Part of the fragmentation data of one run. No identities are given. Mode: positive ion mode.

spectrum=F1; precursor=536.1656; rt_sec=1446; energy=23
#peak_mz	rel. int.
503.108	27
415.037	42
382.032	14
359.029	18
316.718	16
299.062	100
294.196	15
281.051	28
173.804	14
114.875	17
57.950	15
//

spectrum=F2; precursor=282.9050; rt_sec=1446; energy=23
#peak_mz	rel. int.
269.108	66
202.066	100
65.986	64
//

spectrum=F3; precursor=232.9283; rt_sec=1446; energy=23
#peak_mz	rel. int.
232.928	75
230.792	52
202.089	100
141.127	46
64.031	55
62.926	50
55.899	43
//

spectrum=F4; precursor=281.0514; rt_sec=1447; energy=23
#peak_mz	rel. int.
281.052	100
237.270	38
115.913	43
99.080	37
53.959	37
//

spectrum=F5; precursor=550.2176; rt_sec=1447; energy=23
#peak_mz	rel. int.
490.833	100
297.854	97
275.325	82
266.068	88
262.064	87
198.151	88
192.230	92
188.902	79
130.827	79
99.903	88
//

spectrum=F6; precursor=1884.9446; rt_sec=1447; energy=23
#peak_mz	rel. int.
1869.653	100
600.272	90
366.654	93
327.802	75
325.609	87
159.153	79
//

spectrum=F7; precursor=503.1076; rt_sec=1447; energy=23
#peak_mz	rel. int.
498.119	25
421.885	21
415.036	81
367.316	21
359.028	29
313.145	23
299.062	100
281.051	28
167.055	32
111.930	19
92.104	26
90.022	21
//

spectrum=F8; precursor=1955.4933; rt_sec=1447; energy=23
#peak_mz	rel. int.
1909.420	79
1306.665	77
1167.705	84
600.991	60
491.887	65
386.750	61
355.441	72
298.967	64
202.089	100
//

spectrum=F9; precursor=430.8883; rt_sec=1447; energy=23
#peak_mz	rel. int.
361.026	100
202.089	61
200.038	40
//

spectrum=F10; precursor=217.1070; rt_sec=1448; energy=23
#peak_mz	rel. int.
217.106	100
202.089	33
155.070	51
67.993	24
//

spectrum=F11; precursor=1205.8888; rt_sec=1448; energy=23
#peak_mz	rel. int.
1192.319	90
1125.548	100
954.717	84
701.863	86
671.300	90
425.050	83
359.660	73
359.281	75
336.735	79
320.821	70
249.903	84
174.139	76
133.002	84
//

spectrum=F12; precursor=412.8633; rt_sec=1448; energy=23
#peak_mz	rel. int.
370.082	82
306.136	100
285.809	96
264.925	84
128.016	89
84.948	96
//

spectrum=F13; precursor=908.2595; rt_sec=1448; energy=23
#peak_mz	rel. int.
648.839	62
395.378	62
355.070	92
316.759	72
242.286	65
202.089	100
131.973	62
114.038	58
111.938	64
107.967	90
//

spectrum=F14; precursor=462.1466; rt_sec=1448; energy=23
#peak_mz	rel. int.
267.725	100
235.020	92
226.250	86
154.895	86
//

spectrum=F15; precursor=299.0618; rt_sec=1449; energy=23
#peak_mz	rel. int.
299.062	100
295.949	40
281.050	51
261.776	35
130.165	44
62.070	35
//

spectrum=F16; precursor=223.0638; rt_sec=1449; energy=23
#peak_mz	rel. int.
223.064	100
194.027	10
120.144	10
86.088	9
53.907	10
52.902	9
//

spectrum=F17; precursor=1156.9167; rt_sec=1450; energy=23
#peak_mz	rel. int.
812.428	47
569.343	58
487.433	51
202.089	100
//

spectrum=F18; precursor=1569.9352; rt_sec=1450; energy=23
#peak_mz	rel. int.
1249.254	89
1198.405	85
1010.745	100
558.679	89
441.892	70
437.916	89
351.520	83
273.861	72
210.124	78
208.139	84
//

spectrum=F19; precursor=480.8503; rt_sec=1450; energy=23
#peak_mz	rel. int.
351.335	85
253.174	95
175.739	90
88.198	99
67.809	89
66.850	98
62.749	100
//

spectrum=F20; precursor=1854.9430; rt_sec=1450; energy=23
#peak_mz	rel. int.
1365.839	85
1091.488	81
1021.013	80
815.759	75
782.834	100
700.898	77
625.858	76
564.752	81
540.946	92
446.723	86
397.530	83
358.415	74
244.934	81
//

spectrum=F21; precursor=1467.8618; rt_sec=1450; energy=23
#peak_mz	rel. int.
996.809	21
925.189	20
906.128	22
566.580	22
391.971	19
232.027	17
203.085	100
152.977	19
//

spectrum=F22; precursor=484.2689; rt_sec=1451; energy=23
#peak_mz	rel. int.
484.275	100
381.992	52
379.059	50
304.997	51
//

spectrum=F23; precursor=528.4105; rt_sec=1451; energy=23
#peak_mz	rel. int.
251.289	86
232.741	91
137.959	75
132.143	100
113.033	90
//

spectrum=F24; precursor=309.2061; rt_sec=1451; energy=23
#peak_mz	rel. int.
232.952	83
213.757	89
89.374	76
89.343	100
80.708	90
79.381	98
67.844	80
59.473	78
55.161	84
//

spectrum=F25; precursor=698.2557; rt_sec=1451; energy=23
#peak_mz	rel. int.
480.788	41
460.689	40
369.122	95
295.104	100
268.334	45
239.094	91
221.085	57
//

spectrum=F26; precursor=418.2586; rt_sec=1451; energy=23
#peak_mz	rel. int.
350.892	100
244.276	68
154.441	81
134.277	84
124.701	70
119.510	84
100.782	87
97.712	73
83.724	73
79.255	63
71.648	80
51.195	72
51.103	68
50.636	78
//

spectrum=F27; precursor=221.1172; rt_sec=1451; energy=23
#peak_mz	rel. int.
221.117	100
157.936	6
90.977	39
77.100	6
67.021	6
//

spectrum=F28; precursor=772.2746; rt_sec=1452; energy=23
#peak_mz	rel. int.
346.146	62
340.022	69
270.897	65
221.085	100
163.137	57
101.085	61
//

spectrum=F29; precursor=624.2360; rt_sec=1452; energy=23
#peak_mz	rel. int.
369.123	59
344.407	56
295.103	100
276.017	54
221.084	74
140.093	62
104.913	51
95.101	57
//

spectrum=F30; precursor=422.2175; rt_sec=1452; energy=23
#peak_mz	rel. int.
412.820	96
367.996	83
296.349	100
79.969	96
60.968	94
//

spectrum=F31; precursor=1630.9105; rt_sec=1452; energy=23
#peak_mz	rel. int.
1366.831	58
1237.049	62
800.273	56
485.504	58
430.479	56
338.043	59
281.587	57
260.374	58
220.057	58
205.344	55
202.089	100
177.705	61
//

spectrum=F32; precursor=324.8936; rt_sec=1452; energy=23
#peak_mz	rel. int.
256.905	100
217.886	67
216.016	71
184.003	75
117.945	60
100.034	66
//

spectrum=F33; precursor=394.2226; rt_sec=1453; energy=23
#peak_mz	rel. int.
209.254	98
178.084	95
171.076	100
90.992	95
62.015	100
//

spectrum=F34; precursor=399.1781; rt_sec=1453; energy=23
#peak_mz	rel. int.
399.178	100
241.858	2
126.989	2
111.901	2
94.916	3
//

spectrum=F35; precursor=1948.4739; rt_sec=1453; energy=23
#peak_mz	rel. int.
1930.058	77
1791.903	75
1569.884	88
1548.953	72
1240.978	73
560.385	71
421.556	79
318.607	78
253.590	69
202.066	100
194.920	68
191.621	61
//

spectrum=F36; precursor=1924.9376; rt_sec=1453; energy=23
#peak_mz	rel. int.
1134.497	99
492.186	100
335.204	90
201.412	95
//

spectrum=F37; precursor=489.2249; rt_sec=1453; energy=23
#peak_mz	rel. int.
489.225	100
418.997	7
282.056	6
218.033	6
126.977	6
69.053	6
//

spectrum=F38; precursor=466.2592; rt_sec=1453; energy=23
#peak_mz	rel. int.
387.725	86
243.601	95
198.666	91
194.699	85
194.646	100
191.346	79
148.672	83
136.984	99
111.438	100
84.386	86
66.355	90
58.249	84
55.406	83
54.151	85
//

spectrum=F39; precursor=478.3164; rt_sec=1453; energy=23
#peak_mz	rel. int.
382.700	94
225.865	88
124.979	97
119.041	100
116.029	97
//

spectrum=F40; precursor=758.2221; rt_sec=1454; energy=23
#peak_mz	rel. int.
758.221	10
504.109	4
503.107	60
489.060	4
429.089	61
415.036	39
359.029	37
355.069	41
341.019	12
339.093	5
299.062	100
295.103	9
281.051	30
239.096	17
225.043	13
221.084	20
167.056	10
149.045	9
//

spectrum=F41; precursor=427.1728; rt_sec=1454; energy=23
#peak_mz	rel. int.
427.173	100
275.769	19
197.813	18
//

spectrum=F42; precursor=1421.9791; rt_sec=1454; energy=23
#peak_mz	rel. int.
1421.978	100
946.776	19
863.118	17
840.451	17
681.555	16
582.703	18
499.276	16
442.245	18
295.257	17
//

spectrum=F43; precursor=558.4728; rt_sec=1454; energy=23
#peak_mz	rel. int.
368.599	94
248.871	81
219.468	100
139.217	90
106.472	90
92.609	86
91.254	93
86.103	80
81.691	84
66.507	89
65.925	99
62.658	91
//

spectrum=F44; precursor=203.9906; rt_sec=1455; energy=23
#peak_mz	rel. int.
203.991	100
170.022	11
154.885	12
104.044	14
57.959	13
//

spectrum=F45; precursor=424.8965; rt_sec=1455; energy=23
#peak_mz	rel. int.
356.850	100
251.296	88
244.225	87
89.936	80
//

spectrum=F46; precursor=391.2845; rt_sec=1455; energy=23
#peak_mz	rel. int.
194.102	91
166.023	97
76.928	86
58.941	100
//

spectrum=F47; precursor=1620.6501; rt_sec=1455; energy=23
#peak_mz	rel. int.
1554.147	89
1015.219	100
815.858	85
663.383	81
483.183	84
452.473	81
207.427	75
//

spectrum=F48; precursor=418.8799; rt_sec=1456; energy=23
#peak_mz	rel. int.
395.816	83
350.893	100
299.739	85
256.228	88
232.109	76
204.888	80
202.209	79
72.994	86
59.024	78
57.984	95
//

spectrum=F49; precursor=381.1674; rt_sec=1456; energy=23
#peak_mz	rel. int.
381.167	100
214.937	5
184.122	5
183.043	6
151.991	5
118.840	6
98.877	5
55.975	5
54.013	5
//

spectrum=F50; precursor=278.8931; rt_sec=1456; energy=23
#peak_mz	rel. int.
155.937	83
120.022	91
116.855	82
94.130	82
63.952	100
56.006	80
//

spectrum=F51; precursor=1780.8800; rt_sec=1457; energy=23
#peak_mz	rel. int.
1507.239	93
1212.921	93
1108.220	85
872.079	85
859.103	100
747.614	76
616.468	82
547.428	79
464.665	88
317.057	76
//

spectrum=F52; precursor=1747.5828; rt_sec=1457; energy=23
#peak_mz	rel. int.
1610.298	97
938.523	94
528.770	88
427.687	90
382.727	100
289.119	88
233.170	86
217.256	85
163.284	84
158.904	91
//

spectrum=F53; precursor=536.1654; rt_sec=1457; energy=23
#peak_mz	rel. int.
503.108	22
415.037	53
362.187	22
339.096	21
299.062	100
281.051	31
221.012	22
197.901	20
187.830	21
133.051	24
//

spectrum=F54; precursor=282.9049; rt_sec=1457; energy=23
#peak_mz	rel. int.
270.605	100
254.655	100
91.659	83
58.609	96
//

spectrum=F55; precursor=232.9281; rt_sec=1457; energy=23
#peak_mz	rel. int.
232.928	24
214.918	23
203.086	100
139.041	16
63.063	16
//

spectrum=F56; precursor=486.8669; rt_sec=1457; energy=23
#peak_mz	rel. int.
329.486	86
282.365	87
108.246	100
101.588	89
100.935	85
98.338	91
//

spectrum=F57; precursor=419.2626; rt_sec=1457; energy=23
#peak_mz	rel. int.
350.894	100
301.038	76
282.906	84
189.112	72
116.858	85
83.037	70
//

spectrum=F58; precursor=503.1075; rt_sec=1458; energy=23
#peak_mz	rel. int.
415.036	68
299.061	100
281.053	22
240.752	16
202.066	29
167.056	30
149.045	23
80.111	21
61.006	20
//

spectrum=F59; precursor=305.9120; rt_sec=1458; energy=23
#peak_mz	rel. int.
130.573	71
120.508	68
103.903	100
103.194	74
97.426	81
77.690	69
74.789	67
56.580	71
54.956	94
//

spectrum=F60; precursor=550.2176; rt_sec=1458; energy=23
#peak_mz	rel. int.
314.699	93
313.952	84
278.379	100
128.475	85
94.267	96
//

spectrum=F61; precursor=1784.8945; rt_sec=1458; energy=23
#peak_mz	rel. int.
607.627	100
472.826	94
429.537	90
401.265	90
//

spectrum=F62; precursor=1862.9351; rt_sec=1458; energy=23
#peak_mz	rel. int.
1745.854	80
908.160	92
569.782	100
350.435	80
292.583	96
231.231	84
173.697	73
//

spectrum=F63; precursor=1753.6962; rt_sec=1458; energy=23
#peak_mz	rel. int.
1439.334	58
808.510	53
544.037	51
341.323	53
336.318	61
303.950	52
232.433	73
210.448	51
202.089	100
178.399	60
156.780	51
//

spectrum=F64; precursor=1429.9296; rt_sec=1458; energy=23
#peak_mz	rel. int.
1077.103	55
914.286	53
689.528	52
681.575	48
675.180	57
481.778	53
371.840	55
226.175	49
202.089	100
//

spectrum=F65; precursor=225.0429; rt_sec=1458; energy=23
#peak_mz	rel. int.
225.043	100
136.938	20
71.102	19
//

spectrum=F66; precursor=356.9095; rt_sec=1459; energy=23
#peak_mz	rel. int.
314.091	89
300.905	93
106.928	87
72.016	100
//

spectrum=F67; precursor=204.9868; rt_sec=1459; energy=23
#peak_mz	rel. int.
204.987	100
125.052	11
88.978	14
66.048	10
//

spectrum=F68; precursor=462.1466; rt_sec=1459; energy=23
#peak_mz	rel. int.
202.089	100
94.855	46
88.898	53
80.055	51
79.108	49
78.064	44
53.982	49
//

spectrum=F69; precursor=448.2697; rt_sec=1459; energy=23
#peak_mz	rel. int.
345.016	100
221.162	97
200.063	95
122.055	97
//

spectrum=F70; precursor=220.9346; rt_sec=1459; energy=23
#peak_mz	rel. int.
203.085	88
190.046	16
119.881	14
96.995	16
90.977	100
//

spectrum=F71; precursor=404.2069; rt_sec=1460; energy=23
#peak_mz	rel. int.
293.890	59
218.968	61
202.065	100
84.117	55
54.002	50
51.991	54
//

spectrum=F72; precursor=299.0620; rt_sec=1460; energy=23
#peak_mz	rel. int.
299.062	100
228.912	42
225.128	48
183.112	40
135.081	36
53.977	35
53.951	43
//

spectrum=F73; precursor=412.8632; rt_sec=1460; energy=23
#peak_mz	rel. int.
329.448	84
310.710	83
210.281	73
202.683	81
153.743	69
147.277	88
120.211	78
109.693	70
90.442	71
89.854	78
86.165	83
77.146	77
66.161	64
64.323	70
61.780	74
58.188	85
52.586	100
//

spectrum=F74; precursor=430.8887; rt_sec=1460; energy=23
#peak_mz	rel. int.
361.026	100
359.030	43
272.780	38
251.922	44
183.037	45
//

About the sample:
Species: Homo sapiens
MS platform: Thermo Orbitrap Exploris 240
Strain: HFF-hTERT fibroblasts
Treatment: HCMV infection (TB40/E-GFP)
Material: cultured fibroblast cells
Time: 48 hours post infection
Sample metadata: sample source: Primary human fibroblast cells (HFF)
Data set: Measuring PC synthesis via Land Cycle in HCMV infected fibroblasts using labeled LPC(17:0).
